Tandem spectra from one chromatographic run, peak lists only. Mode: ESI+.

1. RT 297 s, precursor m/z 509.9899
- 89.0581: 35
- 99.0439: 35
- 113.0569: 26
- 127.1093: 40
- 143.1015: 64
- 157.1223: 36
- 171.1396: 48
- 186.0967: 37
- 223.0896: 26
- 229.9193: 34
- 237.9430: 32
- 239.9346: 44
- 266.8858: 31
- 317.9416: 27
- 374.3647: 33
- 417.8479: 31
- 457.9895: 26
- 474.3396: 28
- 498.4937: 97
- 501.9037: 40
- 507.3212: 56
- 507.4966: 100

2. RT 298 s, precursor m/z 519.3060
- 85.0381: 7
- 135.1189: 6
- 167.0381: 8
- 203.1371: 5
- 209.1596: 8
- 293.9320: 5
- 326.3545: 5
- 347.2678: 7
- 375.7987: 7
- 388.9137: 5
- 442.4886: 7
- 447.2415: 6
- 451.4989: 5
- 453.2620: 7
- 455.9330: 6
- 472.4295: 7
- 480.4843: 10
- 481.3600: 5
- 500.7999: 6
- 507.4423: 7
- 507.4945: 17
- 519.3117: 100

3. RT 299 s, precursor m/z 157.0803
- 120.9810: 100
- 124.9758: 54
- 142.9821: 47

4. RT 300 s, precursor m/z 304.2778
- 171.1110: 7
- 178.1554: 7
- 180.0178: 10
- 190.0823: 7
- 197.0162: 8
- 199.1423: 7
- 203.1055: 3
- 207.0495: 4
- 243.9324: 9
- 250.1146: 9
- 256.2624: 11
- 269.2636: 6
- 285.1687: 10
- 285.2777: 13
- 286.1711: 8
- 287.0777: 8
- 287.1994: 5
- 287.9269: 6
- 288.1934: 7
- 301.8032: 5
- 304.2823: 100

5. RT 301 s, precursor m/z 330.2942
- 191.1804: 8
- 201.0734: 11
- 215.8845: 12
- 264.2898: 14
- 271.1746: 9
- 274.2513: 8
- 276.2795: 7
- 276.9048: 16
- 277.2725: 11
- 285.9428: 12
- 288.1672: 8
- 292.2570: 7
- 292.8980: 7
- 294.2776: 100
- 294.9232: 23
- 295.2818: 34
- 297.9261: 8
- 306.9344: 11
- 312.2889: 33
- 312.3224: 7
- 320.1564: 11
- 320.8855: 13

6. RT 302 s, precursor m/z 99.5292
- 88.0225: 100
- 97.0281: 23

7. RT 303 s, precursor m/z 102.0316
- 84.9586: 100
- 87.9946: 23
- 88.0212: 43
- 99.5187: 10
- 99.5328: 29
- 100.4495: 12

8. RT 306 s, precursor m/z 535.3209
- 103.0762: 10
- 117.0889: 8
- 131.1044: 4
- 133.0815: 4
- 175.1343: 4
- 177.1094: 4
- 180.0996: 3
- 191.1248: 5
- 219.1543: 4
- 263.9084: 4
- 275.1559: 3
- 304.1974: 3
- 477.3281: 3
- 492.2864: 5
- 498.4311: 3
- 532.3230: 4
- 532.5707: 3
- 532.8470: 14
- 533.2444: 5
- 533.3080: 7
- 533.3978: 6
- 535.3264: 100

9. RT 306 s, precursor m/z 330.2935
- 121.0974: 9
- 123.1187: 8
- 167.1006: 11
- 201.0090: 3
- 211.2025: 6
- 222.0812: 6
- 241.2131: 5
- 246.0889: 2
- 264.2653: 32
- 274.2483: 7
- 290.9685: 6
- 292.2574: 11
- 294.2788: 100
- 295.2767: 12
- 310.9185: 8
- 311.1613: 7
- 312.2876: 31
- 312.9179: 6
- 313.2130: 8
- 318.8885: 8
- 319.6771: 10
- 322.1717: 8

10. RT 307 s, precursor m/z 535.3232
- 103.0786: 7
- 103.0861: 6
- 117.0900: 8
- 117.1147: 6
- 131.1082: 9
- 133.0888: 8
- 161.1112: 10
- 171.1292: 6
- 172.1097: 7
- 194.1213: 5
- 205.1432: 9
- 261.0820: 6
- 292.1143: 5
- 345.1995: 5
- 376.8101: 6
- 384.2715: 5
- 469.2710: 6
- 504.6977: 5
- 530.9105: 7
- 532.3067: 8
- 533.3786: 9
- 535.3283: 100

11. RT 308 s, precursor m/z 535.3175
- 103.0744: 24
- 103.0877: 11
- 118.0934: 11
- 131.1025: 12
- 133.0868: 8
- 134.0881: 9
- 143.1080: 10
- 183.0750: 9
- 231.0588: 12
- 242.1706: 9
- 243.1158: 10
- 302.9784: 9
- 368.8822: 9
- 401.2331: 9
- 415.0854: 9
- 456.3691: 10
- 488.2121: 9
- 509.2303: 9
- 532.2795: 8
- 532.8219: 9
- 532.8475: 13
- 535.3212: 100

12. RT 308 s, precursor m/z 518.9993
- 131.1077: 24
- 133.1234: 20
- 168.9979: 23
- 174.0721: 21
- 193.1175: 23
- 217.9945: 34
- 228.8722: 20
- 230.9295: 24
- 247.9316: 23
- 290.8907: 34
- 367.2283: 22
- 376.2112: 24
- 377.9111: 24
- 378.4621: 20
- 453.1591: 22
- 456.3256: 26
- 458.8830: 24
- 498.4927: 81
- 498.7903: 22
- 507.5009: 100
- 516.3039: 21
- 517.0785: 23

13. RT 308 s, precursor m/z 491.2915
- 103.0753: 100
- 104.0714: 32
- 117.0933: 32
- 166.0993: 22
- 193.1173: 24
- 207.0473: 24
- 209.0740: 27
- 224.9301: 25
- 231.1734: 23
- 314.2136: 32
- 369.3803: 24
- 375.8730: 42
- 419.2823: 22
- 421.2434: 22
- 437.1928: 27
- 437.5108: 22
- 438.6796: 36
- 473.8045: 28
- 476.4632: 33
- 489.0780: 25
- 489.2468: 23
- 489.3042: 35

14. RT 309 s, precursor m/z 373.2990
- 109.0661: 3
- 157.0782: 3
- 159.0748: 3
- 161.1259: 3
- 212.1317: 3
- 235.0975: 2
- 254.2464: 100
- 255.2537: 13
- 262.2345: 3
- 291.1039: 2
- 295.1888: 2
- 307.8666: 2
- 313.2102: 18
- 313.2422: 5
- 314.1648: 3
- 336.2878: 3
- 346.1887: 3
- 346.8675: 3
- 355.2549: 3
- 355.2842: 2
- 356.8818: 3
- 373.3017: 47

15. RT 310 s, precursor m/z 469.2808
- 95.0125: 21
- 103.0948: 18
- 117.0877: 16
- 132.1029: 28
- 145.1231: 17
- 191.1307: 20
- 200.0829: 19
- 215.1039: 14
- 253.1542: 27
- 268.1360: 21
- 279.1401: 25
- 290.0297: 21
- 314.8653: 17
- 338.0951: 15
- 372.7116: 16
- 396.8197: 22
- 419.0980: 19
- 427.6962: 28
- 449.2285: 14
- 450.9206: 21
- 467.2476: 21
- 469.2821: 100

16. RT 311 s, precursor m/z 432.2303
- 107.0823: 14
- 119.0853: 100
- 120.0901: 6
- 133.0853: 6
- 135.0800: 40
- 147.0626: 8
- 166.0379: 11
- 217.1034: 6
- 233.0700: 8
- 234.0631: 7
- 242.0750: 7
- 259.1234: 6
- 281.1435: 13
- 289.9846: 6
- 295.1171: 17
- 298.2733: 6
- 300.1063: 6
- 367.1494: 17
- 368.1466: 6
- 415.2079: 87
- 416.2131: 21
- 417.2197: 8

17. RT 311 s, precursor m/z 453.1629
- 89.0579: 9
- 103.0763: 5
- 133.0864: 11
- 176.1198: 5
- 189.1603: 5
- 193.0687: 5
- 251.1925: 5
- 327.1169: 5
- 328.1734: 10
- 331.1611: 5
- 341.2131: 5
- 357.1770: 5
- 374.9092: 5
- 384.8681: 6
- 394.8551: 7
- 400.2564: 5
- 404.0315: 5
- 412.3810: 7
- 433.3256: 5
- 435.2930: 6
- 437.1899: 8
- 453.1684: 100

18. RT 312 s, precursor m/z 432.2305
- 119.0848: 100
- 127.0427: 7
- 133.0909: 5
- 135.0787: 27
- 147.0662: 7
- 230.0847: 5
- 259.0614: 6
- 264.1705: 7
- 279.2304: 6
- 281.1354: 18
- 299.2890: 6
- 300.1121: 14
- 323.1805: 6
- 365.2039: 5
- 366.8748: 5
- 367.1432: 6
- 372.2370: 6
- 413.2247: 6
- 415.2083: 77
- 416.2143: 19
- 417.2176: 5
- 430.6617: 6

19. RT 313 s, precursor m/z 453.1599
- 89.0602: 32
- 101.0569: 25
- 103.0757: 93
- 104.0796: 20
- 117.0912: 36
- 133.0844: 26
- 147.1015: 48
- 158.0943: 25
- 198.0919: 22
- 203.0918: 18
- 213.1373: 23
- 230.1442: 27
- 261.8209: 24
- 304.2030: 20
- 305.1241: 23
- 315.1755: 21
- 319.1820: 19
- 322.1630: 28
- 335.2949: 19
- 404.6997: 18
- 437.2092: 19
- 453.1635: 100

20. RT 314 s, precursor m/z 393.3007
- 126.0538: 14
- 135.0429: 14
- 160.0215: 13
- 187.0112: 15
- 228.0535: 12
- 231.0513: 15
- 263.1248: 12
- 268.2643: 81
- 269.2665: 27
- 284.1911: 17
- 290.2470: 94
- 305.0854: 16
- 310.2388: 12
- 324.1563: 16
- 330.8545: 12
- 335.3040: 100
- 335.3715: 12
- 336.3043: 33
- 350.3195: 15
- 351.7158: 18
- 359.0503: 16
- 364.7573: 15

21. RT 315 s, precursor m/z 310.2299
- 85.1022: 53
- 101.0628: 38
- 113.0574: 22
- 119.0833: 30
- 155.0282: 31
- 166.9964: 22
- 172.1658: 100
- 205.9229: 20
- 221.1063: 55
- 231.0896: 27
- 236.8711: 31
- 263.0689: 38
- 266.2500: 33
- 273.1785: 48
- 274.9384: 28
- 276.9365: 27
- 290.2836: 32
- 290.8937: 81
- 292.1250: 53
- 292.1927: 29
- 294.2330: 39
- 307.8528: 24

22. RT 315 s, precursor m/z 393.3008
- 83.0486: 31
- 89.0588: 40
- 235.1207: 31
- 253.1368: 24
- 254.1272: 34
- 259.1682: 32
- 268.2582: 38
- 274.9307: 34
- 291.1130: 21
- 309.1366: 31
- 312.6629: 34
- 332.1422: 37
- 335.3023: 100
- 338.8846: 20
- 352.8626: 21
- 357.2439: 27
- 359.8630: 36
- 361.1503: 43
- 362.8750: 31
- 367.1589: 34
- 377.1924: 52
- 391.2201: 81

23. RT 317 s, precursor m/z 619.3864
- 89.0591: 28
- 103.0755: 100
- 117.0897: 93
- 118.0917: 26
- 121.0873: 19
- 131.1113: 23
- 133.0835: 42
- 147.1027: 38
- 157.0862: 17
- 161.1184: 30
- 163.0998: 17
- 177.1105: 38
- 180.1016: 21
- 187.1134: 18
- 189.1438: 16
- 202.1175: 22
- 249.1652: 18
- 382.2536: 17
- 460.7420: 17
- 593.3619: 17
- 616.4247: 21
- 617.3482: 76

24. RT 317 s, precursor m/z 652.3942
- 103.0739: 12
- 104.0786: 4
- 131.0703: 4
- 131.1033: 4
- 133.0874: 6
- 147.0995: 11
- 149.0971: 3
- 161.1115: 5
- 165.0946: 4
- 175.1544: 4
- 178.1046: 4
- 438.3514: 4
- 458.8240: 3
- 463.2514: 5
- 538.2924: 4
- 581.3627: 4
- 593.6078: 4
- 649.4133: 4
- 649.9143: 21
- 650.3866: 4
- 650.4244: 11
- 652.4014: 100

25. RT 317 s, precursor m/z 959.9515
- 206.1714: 25
- 261.1326: 24
- 298.1337: 22
- 386.3395: 15
- 459.1587: 21
- 485.2222: 17
- 487.0056: 20
- 539.2538: 18
- 552.3580: 26
- 580.1243: 24
- 583.3852: 17
- 673.3334: 16
- 684.3223: 18
- 713.2047: 17
- 723.3480: 23
- 810.9111: 16
- 813.5114: 21
- 865.2983: 28
- 924.4858: 27
- 938.6259: 16
- 941.0497: 26
- 959.9645: 100

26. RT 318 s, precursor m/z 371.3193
- 111.1136: 2
- 211.1938: 1
- 212.2072: 1
- 265.0394: 2
- 268.2296: 2
- 268.2624: 100
- 268.3275: 1
- 269.2661: 23
- 269.3085: 1
- 270.2729: 3
- 273.8553: 2
- 298.2814: 3
- 317.1092: 1
- 342.3857: 2
- 350.8941: 1
- 352.2641: 1
- 352.8978: 2
- 353.1264: 2
- 354.8910: 1
- 369.3126: 1
- 369.7115: 1
- 371.3224: 11

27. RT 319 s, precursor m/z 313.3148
- 130.0801: 8
- 139.1030: 7
- 159.1177: 6
- 241.9546: 8
- 248.2069: 5
- 268.2614: 100
- 269.2657: 22
- 271.0050: 2
- 272.8864: 4
- 277.9049: 5
- 278.2162: 5
- 281.9246: 10
- 286.1129: 6
- 302.1107: 1

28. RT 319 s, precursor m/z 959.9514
- 230.8429: 71
- 243.1940: 42
- 347.2247: 67
- 455.2685: 52
- 535.2582: 89
- 563.7265: 62
- 622.0295: 82
- 668.1815: 63
- 695.8309: 100
- 697.6851: 44
- 708.6862: 56
- 727.6428: 61
- 804.5131: 58
- 815.4676: 56
- 825.6573: 67
- 846.1063: 62
- 880.6661: 47
- 898.2541: 64
- 919.1829: 60
- 922.9720: 65
- 940.9916: 45
- 955.5562: 52

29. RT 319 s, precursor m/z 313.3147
- 123.0794: 12
- 160.0715: 11
- 173.1134: 8
- 178.0938: 9
- 211.2031: 11
- 229.1415: 11
- 235.0838: 8
- 248.2056: 12
- 248.8763: 9
- 249.0684: 11
- 254.8886: 10
- 259.9383: 13
- 268.2613: 100
- 269.2685: 25
- 270.2691: 10
- 271.2587: 10
- 276.9088: 7
- 286.8834: 7
- 290.8941: 9
- 293.9011: 15
- 311.2202: 8
- 311.2468: 5

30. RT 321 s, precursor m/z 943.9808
- 301.0073: 3
- 314.2121: 3
- 493.7702: 2
- 498.4771: 3
- 533.8386: 4
- 571.4684: 4
- 582.2151: 3
- 601.7560: 3
- 643.2418: 3
- 665.2200: 3
- 674.9841: 3
- 684.6967: 3
- 769.9700: 3
- 790.0114: 3
- 804.3581: 2
- 843.5840: 2
- 854.1388: 3
- 883.5882: 4
- 887.2249: 3
- 912.6030: 3
- 941.0139: 3
- 943.9896: 100

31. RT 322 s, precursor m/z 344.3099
- 103.0763: 4
- 112.0793: 4
- 225.2256: 5
- 240.2384: 7
- 242.2406: 11
- 269.2699: 7
- 276.2720: 6
- 278.2850: 11
- 285.0982: 5
- 288.2667: 6
- 290.2806: 8
- 304.9602: 4
- 306.2830: 5
- 307.2783: 7
- 308.2943: 100
- 308.9051: 5
- 309.2970: 27
- 315.8969: 5
- 320.0253: 5
- 326.3036: 21
- 327.3002: 12
- 342.3582: 6

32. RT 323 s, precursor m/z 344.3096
- 133.0881: 12
- 173.0222: 11
- 205.1319: 11
- 225.2223: 10
- 247.9808: 16
- 257.1267: 14
- 263.0746: 11
- 269.2620: 18
- 278.2893: 29
- 297.1382: 11
- 300.8899: 12
- 308.2919: 100
- 317.1246: 13
- 322.2289: 15
- 324.1756: 12
- 324.3514: 11
- 326.3010: 23
- 327.2600: 10
- 330.3801: 16
- 340.0447: 13
- 342.3028: 10
- 344.3114: 12

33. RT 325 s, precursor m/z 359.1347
- 85.1041: 10
- 136.9187: 9
- 154.9293: 15
- 164.9270: 12
- 172.9397: 9
- 190.9483: 29
- 192.9588: 13
- 196.8721: 8
- 209.1330: 8
- 233.0702: 8
- 242.2810: 10
- 265.0923: 10
- 277.1485: 11
- 305.1180: 20
- 323.2250: 8
- 339.1536: 9
- 339.2484: 14
- 341.1304: 100
- 342.1362: 14
- 343.1233: 8
- 343.1411: 10
- 357.2183: 14

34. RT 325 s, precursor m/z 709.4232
- 93.0702: 5
- 117.0920: 14
- 132.0256: 6
- 147.1010: 10
- 173.1208: 6
- 177.1111: 7
- 214.1532: 5
- 235.1463: 5
- 261.0105: 5
- 339.2486: 6
- 348.0615: 7
- 422.2303: 8
- 486.3123: 6
- 497.2812: 6
- 523.2454: 5
- 537.4791: 10
- 540.2883: 7
- 600.4214: 6
- 609.6901: 6
- 612.2432: 6
- 623.0003: 8
- 709.4331: 100

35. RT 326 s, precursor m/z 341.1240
- 102.0552: 5
- 141.0625: 9
- 142.0502: 7
- 164.9812: 5
- 172.9413: 16
- 190.9546: 12
- 201.0441: 5
- 208.9651: 13
- 210.1444: 4
- 211.1400: 4
- 237.1085: 5
- 239.1203: 4
- 263.2370: 6
- 268.2672: 39
- 283.1803: 4
- 305.1529: 4
- 306.1228: 5
- 310.2796: 5
- 322.2732: 8
- 323.1177: 10
- 339.1812: 5
- 341.1272: 100

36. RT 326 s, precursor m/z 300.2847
- 95.0844: 3
- 121.0994: 3
- 190.0148: 2
- 198.2148: 3
- 200.7999: 3
- 207.2148: 2
- 211.2038: 6
- 219.2057: 3
- 228.8495: 2
- 231.1188: 2
- 252.2713: 9
- 253.2625: 3
- 262.2519: 3
- 264.2699: 9
- 281.1524: 3
- 282.2780: 100
- 283.2818: 21
- 284.2885: 2

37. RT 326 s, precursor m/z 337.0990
- 152.1569: 71
- 159.2000: 100
- 174.0668: 94
- 193.1544: 60
- 207.0842: 47
- 222.9648: 74
- 261.2202: 14
- 267.1543: 48
- 274.8234: 52
- 297.1898: 76
- 302.8643: 29
- 319.0747: 69
- 320.9746: 40
- 321.1837: 49
- 335.1638: 11
- 335.1919: 33
- 335.2302: 48

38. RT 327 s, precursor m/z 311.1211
- 164.1083: 70
- 204.9367: 100
- 250.8665: 60
- 263.0361: 33
- 266.9217: 46
- 268.2598: 69
- 294.9129: 35
- 306.9181: 48
- 309.1689: 61

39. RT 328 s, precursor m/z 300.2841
- 108.0895: 1
- 109.1018: 2
- 111.1199: 1
- 127.1457: 1
- 133.0925: 2
- 135.1165: 1
- 182.1956: 1
- 211.2051: 1
- 221.2609: 1
- 252.2672: 14
- 264.2715: 5
- 265.2508: 3
- 271.2696: 2
- 281.1622: 1
- 281.2091: 1
- 282.2780: 100
- 283.1748: 3
- 283.2782: 25
- 283.8930: 2
- 284.2857: 2
- 286.0120: 1
- 300.2854: 9

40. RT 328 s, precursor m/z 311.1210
- 115.0572: 11
- 137.0042: 8
- 142.9371: 18
- 214.0954: 4
- 218.0839: 6
- 251.1638: 10
- 252.9090: 8
- 262.9173: 13
- 268.2622: 9
- 275.0743: 6
- 284.9226: 7
- 293.2202: 13
- 295.2849: 12
- 311.1254: 100

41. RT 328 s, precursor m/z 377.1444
- 175.1462: 17
- 190.9533: 18
- 203.0479: 13
- 262.1901: 14
- 273.2215: 14
- 311.1237: 20
- 318.8858: 18
- 323.1237: 31
- 323.9187: 13
- 325.1072: 14
- 332.8914: 15
- 341.1299: 88
- 342.1462: 16
- 345.8865: 16
- 359.1398: 100
- 359.2563: 17
- 360.9879: 16
- 361.1413: 15
- 364.4254: 18
- 367.8943: 19
- 371.2270: 17
- 377.1487: 53

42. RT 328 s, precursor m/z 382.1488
- 99.1174: 32
- 117.0917: 50
- 136.9461: 31
- 182.1176: 28
- 190.9511: 60
- 209.1464: 19
- 241.1173: 23
- 259.0045: 20
- 259.1461: 19
- 294.2825: 29
- 338.2764: 23
- 341.1233: 39
- 359.1380: 100
- 359.1807: 21
- 360.1394: 23
- 363.1522: 21
- 363.2533: 19
- 364.1481: 40
- 364.2517: 19
- 377.1496: 67
- 380.1693: 22
- 380.2255: 40

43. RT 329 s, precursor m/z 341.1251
- 136.9200: 12
- 138.9178: 18
- 172.9381: 21
- 187.2259: 15
- 190.9521: 37
- 192.9521: 12
- 208.9607: 15
- 263.1070: 9
- 268.2616: 100
- 292.1740: 8
- 301.1469: 17
- 305.1098: 11
- 310.8323: 9
- 316.8947: 10
- 322.8860: 10
- 323.1193: 10
- 327.2003: 7
- 329.8870: 15
- 339.1817: 16
- 339.2516: 63
- 339.2860: 28
- 341.1264: 86

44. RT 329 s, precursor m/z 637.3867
- 85.0657: 4
- 89.0583: 8
- 103.0776: 5
- 147.0954: 5
- 161.1144: 6
- 177.1100: 8
- 191.1294: 5
- 193.0823: 5
- 222.1451: 5
- 283.1716: 5
- 373.2197: 4
- 431.1791: 5
- 447.6510: 4
- 487.3035: 5
- 550.3573: 4
- 613.7037: 5
- 616.9108: 4
- 634.3892: 5
- 634.8970: 11
- 635.3652: 6
- 635.4114: 24
- 637.3917: 100

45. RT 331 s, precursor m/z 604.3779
- 87.0438: 41
- 89.0586: 65
- 101.0585: 32
- 117.0884: 100
- 147.0993: 78
- 148.1019: 33
- 161.1159: 40
- 177.1134: 83
- 197.0680: 32
- 203.1298: 35
- 223.1590: 40
- 224.1359: 36
- 245.1509: 42
- 261.1687: 35
- 279.1725: 35
- 287.1420: 41
- 427.8775: 46
- 428.7445: 50
- 537.3495: 37
- 570.5502: 33
- 584.3589: 50
- 602.3603: 37

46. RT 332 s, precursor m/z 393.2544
- 110.0678: 83
- 138.0663: 100
- 139.1097: 75
- 165.0673: 69
- 169.0838: 68
- 205.1192: 92
- 230.0380: 71
- 235.0820: 53
- 242.8648: 69
- 263.9883: 55
- 279.0882: 49
- 317.1939: 76
- 324.6624: 64
- 334.8847: 64
- 347.8522: 92
- 348.2980: 43
- 353.1175: 87
- 369.2497: 78
- 383.7422: 65
- 385.0231: 70
- 390.9150: 47
- 391.1622: 34

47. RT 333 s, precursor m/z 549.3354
- 89.0575: 13
- 103.0740: 15
- 105.0910: 7
- 108.0854: 7
- 117.0900: 10
- 160.0909: 6
- 174.0699: 8
- 191.1216: 8
- 195.1465: 6
- 271.1865: 7
- 299.1896: 9
- 323.2157: 6
- 412.1450: 6
- 457.2779: 6
- 491.2877: 6
- 521.3218: 7
- 526.9986: 7
- 546.3420: 13
- 546.8338: 13
- 547.3430: 8
- 547.3756: 13
- 549.3406: 100

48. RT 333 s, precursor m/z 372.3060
- 85.0275: 12
- 123.1129: 15
- 159.0830: 20
- 160.1161: 16
- 189.0955: 16
- 197.9657: 17
- 214.1702: 15
- 229.2132: 13
- 245.0695: 12
- 247.0809: 14
- 255.2308: 24
- 266.8417: 16
- 268.2611: 48
- 278.1773: 9
- 308.9001: 12
- 311.0631: 19
- 315.3474: 18
- 319.1411: 14
- 322.3876: 18
- 329.8943: 13
- 337.8774: 20
- 372.3095: 100

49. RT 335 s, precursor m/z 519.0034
- 87.0465: 34
- 103.0751: 73
- 117.0917: 77
- 133.0842: 88
- 147.0978: 33
- 177.1108: 100
- 184.0709: 60
- 245.1059: 35
- 277.1961: 35
- 288.9308: 32
- 289.1979: 32
- 319.1879: 58
- 340.2201: 38
- 375.8433: 31
- 387.8465: 32
- 411.1057: 49
- 419.8372: 38
- 431.8978: 39
- 475.2863: 34
- 507.4904: 88
- 508.0005: 75
- 517.3179: 47

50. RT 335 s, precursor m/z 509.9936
- 89.0629: 21
- 103.0731: 44
- 107.0671: 24
- 117.0915: 75
- 133.0868: 51
- 147.1026: 25
- 158.0927: 23
- 172.1063: 20
- 176.1245: 20
- 177.1167: 33
- 221.1355: 18
- 249.1710: 33
- 254.9747: 20
- 267.1881: 21
- 308.1733: 38
- 327.1763: 21
- 395.4824: 21
- 425.9693: 20
- 489.3087: 18
- 498.4883: 44
- 507.4916: 100
- 507.9944: 19

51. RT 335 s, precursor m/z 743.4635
- 89.0625: 30
- 97.0691: 30
- 101.0587: 27
- 103.0758: 100
- 117.0875: 83
- 143.0853: 32
- 143.1055: 32
- 147.0995: 35
- 155.1076: 29
- 174.0889: 31
- 231.1648: 27
- 447.2498: 29
- 479.2932: 40
- 489.7723: 28
- 495.3390: 31
- 547.2057: 28
- 562.4056: 27
- 564.6260: 39
- 655.6641: 37
- 688.0052: 30
- 740.4856: 33
- 741.4292: 34

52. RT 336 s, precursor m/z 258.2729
- 124.0876: 65
- 199.1238: 56
- 199.1732: 62
- 204.9285: 16
- 207.9727: 67
- 216.1260: 74
- 222.9330: 100
- 238.9177: 67
- 252.0591: 54

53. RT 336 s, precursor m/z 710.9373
- 89.0621: 8
- 103.0745: 24
- 117.0892: 13
- 133.0885: 16
- 147.0972: 10
- 161.1207: 6
- 175.1206: 6
- 234.1816: 5
- 305.1733: 6
- 367.1446: 5
- 508.7617: 7
- 537.6599: 5
- 545.8467: 6
- 606.9382: 5
- 622.8419: 6
- 648.5205: 5
- 707.4210: 9
- 707.4751: 6
- 707.9612: 22
- 708.4736: 6
- 708.9727: 9
- 710.9435: 100

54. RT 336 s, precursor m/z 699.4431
- 89.0550: 26
- 103.0774: 70
- 117.0897: 82
- 118.0953: 19
- 133.0845: 32
- 147.1013: 100
- 161.1149: 68
- 167.1035: 25
- 172.1083: 24
- 177.1102: 83
- 179.1278: 21
- 199.1651: 30
- 213.1613: 19
- 341.8640: 25
- 343.2209: 23
- 366.2543: 21
- 367.3132: 20
- 479.2834: 21
- 501.3489: 30
- 527.3344: 27
- 545.7574: 20
- 596.3207: 19

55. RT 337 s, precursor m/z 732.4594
- 81.0661: 8
- 103.0739: 17
- 133.0905: 9
- 143.0856: 6
- 161.1169: 7
- 185.1197: 11
- 237.1721: 6
- 253.2250: 7
- 283.2076: 6
- 429.3401: 7
- 462.2719: 7
- 474.1219: 9
- 486.0620: 10
- 496.2798: 7
- 527.3391: 7
- 649.9720: 6
- 685.4678: 6
- 718.4513: 6
- 729.4481: 7
- 729.9385: 7
- 730.4787: 16
- 732.4533: 100

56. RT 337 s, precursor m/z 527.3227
- 103.0744: 24
- 161.1166: 15
- 191.1293: 13
- 193.1230: 16
- 241.1522: 14
- 277.1967: 15
- 280.2632: 14
- 301.9058: 16
- 324.7612: 17
- 369.8089: 23
- 395.4830: 13
- 414.2630: 14
- 432.1903: 14
- 433.2434: 13
- 490.4005: 14
- 492.0296: 16
- 492.7827: 20
- 498.4860: 14
- 501.2041: 16
- 518.9794: 19
- 525.3135: 48
- 527.3279: 100

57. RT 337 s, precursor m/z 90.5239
- 79.0153: 69
- 88.0232: 100

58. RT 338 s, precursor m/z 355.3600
- 129.0646: 12
- 141.1237: 9
- 224.8892: 13
- 245.2112: 7
- 254.8837: 9
- 261.9120: 9
- 277.2143: 7
- 282.2790: 100
- 283.2173: 2
- 305.2792: 7
- 306.9153: 13
- 315.1515: 1
- 320.2999: 4
- 330.1870: 6
- 332.2195: 6
- 336.8885: 8
- 338.8729: 8
- 339.2401: 15
- 340.0336: 6
- 343.8515: 10
- 353.1688: 7

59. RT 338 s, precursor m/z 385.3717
- 115.0897: 39
- 189.0381: 15
- 227.1776: 12
- 229.1410: 17
- 243.0518: 16
- 269.1512: 12
- 274.8481: 14
- 294.2815: 14
- 295.2006: 14
- 296.9511: 13
- 309.1436: 12
- 312.2849: 100
- 312.3523: 13
- 313.2965: 45
- 323.2770: 13
- 325.2603: 9
- 332.8540: 17
- 350.2879: 11
- 359.2546: 9
- 368.8759: 9
- 382.9828: 9
- 383.3207: 11

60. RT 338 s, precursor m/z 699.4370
- 101.0603: 16
- 103.0760: 44
- 117.0907: 100
- 147.0979: 39
- 178.1221: 19
- 191.1385: 17
- 195.1240: 16
- 199.1656: 17
- 203.1329: 26
- 215.1141: 17
- 222.1560: 17
- 235.1520: 16
- 249.1658: 22
- 299.0672: 16
- 304.9468: 16
- 451.1984: 19
- 487.3443: 17
- 525.2728: 16
- 563.0251: 20
- 659.0397: 17
- 673.7927: 17
- 697.4297: 21

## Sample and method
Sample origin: Homo sapiens
Mass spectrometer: maXis
Extract: ethanol-water 1:1
Method: C18 reverse phase, ESI positive, maXis
Clinical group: healthy
Material: facial skin swab
Dataset: Shiseido skin samples
Accession: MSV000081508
